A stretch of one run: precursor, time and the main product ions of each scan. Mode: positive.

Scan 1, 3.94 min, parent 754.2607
m/z (Th): 737.263,585.268,584.262,468.125,451.125,450.109,438.116,300.145,299.138,286.136
Relative: 18,41,99,20,19,41,17,29,100,29

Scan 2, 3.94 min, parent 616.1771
m/z (Th): 616.177,614.183,571.273,558.165,558.000,557.167,554.274,540.007,498.150,477.980
Relative: 100,9,2,7,2,14,2,4,3,3

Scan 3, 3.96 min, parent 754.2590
m/z (Th): 737.250,672.140,585.269,584.262,450.115,438.131,300.145,299.141,253.079,235.064
Relative: 12,12,32,89,37,15,47,100,13,12

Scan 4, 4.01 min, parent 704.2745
m/z (Th): 704.267,667.011,645.001,644.819,644.012,418.140,376.329,299.141,284.127,117.095
Relative: 26,12,17,12,100,17,13,65,12,12

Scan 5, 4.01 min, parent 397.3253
m/z (Th): 397.323,380.315,379.316,379.224,361.218,339.146,207.117,205.120,151.984,79.005
Relative: 100,25,63,10,10,16,8,11,8,10

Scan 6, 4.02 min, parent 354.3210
m/z (Th): 354.322,331.302,313.293,295.280,287.145,147.119,145.107,113.076,111.119,111.061
Relative: 38,100,28,14,12,14,12,21,13,13

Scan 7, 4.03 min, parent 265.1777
m/z (Th): 265.179,251.093,249.185,226.218,225.055,212.142,204.891,163.113,163.002,144.998
Relative: 100,6,17,7,9,10,5,7,9,10

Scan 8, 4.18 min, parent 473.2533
m/z (Th): 473.252,471.251,471.138,337.272,253.187,239.110,217.029,200.021,199.020,81.073
Relative: 77,16,16,100,16,16,21,17,53,19

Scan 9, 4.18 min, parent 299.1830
m/z (Th): 299.182,282.288,281.138,279.234,253.184,234.235,222.191,196.991,177.135,113.099
Relative: 100,8,4,5,8,6,5,5,6,7

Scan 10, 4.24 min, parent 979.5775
m/z (Th): 503.299,502.296,501.275,500.273,479.293,478.292,460.283,457.235,361.275,337.274
Relative: 20,100,9,28,20,59,12,7,17,24

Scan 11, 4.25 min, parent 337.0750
m/z (Th): 337.078,335.222,321.179,288.153,263.145,212.173,177.160,164.084,125.017,121.103
Relative: 100,47,7,7,7,6,7,8,6,7

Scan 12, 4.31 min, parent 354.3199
m/z (Th): 354.318,352.217,349.317,332.314,331.303,313.292,129.074,117.073,113.080,77.007
Relative: 43,11,11,12,100,35,10,25,14,33

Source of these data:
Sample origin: Homo sapiens
Acquired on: maXis
Preparation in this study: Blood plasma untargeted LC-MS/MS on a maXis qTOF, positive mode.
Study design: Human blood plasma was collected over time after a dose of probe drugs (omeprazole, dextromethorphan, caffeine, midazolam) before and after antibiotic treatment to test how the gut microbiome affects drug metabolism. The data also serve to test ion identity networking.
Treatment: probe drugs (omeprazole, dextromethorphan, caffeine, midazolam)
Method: LC-MS/MS positive mode maXis
Clinical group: before antibiotics
Material: blood plasma
Time: 060 min after dosing
Title: INN - Drug Metabolism Blood
MassIVE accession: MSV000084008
